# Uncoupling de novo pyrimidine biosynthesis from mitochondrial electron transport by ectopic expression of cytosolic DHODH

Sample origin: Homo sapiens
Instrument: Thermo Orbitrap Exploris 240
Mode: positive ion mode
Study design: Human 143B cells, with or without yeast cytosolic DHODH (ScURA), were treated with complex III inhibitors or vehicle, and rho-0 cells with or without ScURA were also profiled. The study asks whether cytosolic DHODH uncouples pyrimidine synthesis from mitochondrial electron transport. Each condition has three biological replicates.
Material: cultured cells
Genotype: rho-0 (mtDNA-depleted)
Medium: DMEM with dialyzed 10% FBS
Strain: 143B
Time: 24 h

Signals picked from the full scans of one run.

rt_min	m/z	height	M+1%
8.88	774.469	6.6e4	-
8.89	414.884	4.3e5	-
8.89	617.698	3.9e5	-
8.89	712.008	2.4e5	-
8.89	830.508	2.0e5	-
8.89	193.998	1.9e5	-
8.89	766.932	1.7e5	-
8.89	767.008	1.7e5	-
8.89	213.988	1.0e5	-
8.89	828.010	9.8e4	-
8.89	774.313	7.9e4	-
8.89	391.884	6.3e4	-
8.91	205.082	1.9e5	-
8.91	139.988	1.6e5	-
8.91	764.318	1.3e5	-
8.91	764.395	1.2e5	-
8.91	332.885	1.1e5	-
8.91	830.258	1.1e5	158
8.91	275.935	9.1e4	-
8.91	830.926	6.9e4	-
8.92	617.823	9.2e5	-
8.92	766.777	2.9e5	-
8.92	711.936	2.5e5	-
8.92	766.546	1.6e5	-
8.92	712.294	1.2e5	-
8.92	764.164	1.2e5	-
8.92	719.936	1.0e5	-
8.92	236.957	7.2e4	-
8.92	141.983	5.8e4	-
8.94	618.074	1.1e6	-
8.94	766.623	2.5e5	-
8.94	766.469	1.3e5	-
8.94	711.864	1.3e5	-
8.94	827.677	9.2e4	-
8.94	709.724	8.5e4	-
8.94	664.675	7.4e4	-
8.94	849.782	6.5e4	-
8.95	376.971	6.1e5	8
8.95	320.021	1.6e5	-
8.95	830.842	1.4e5	-
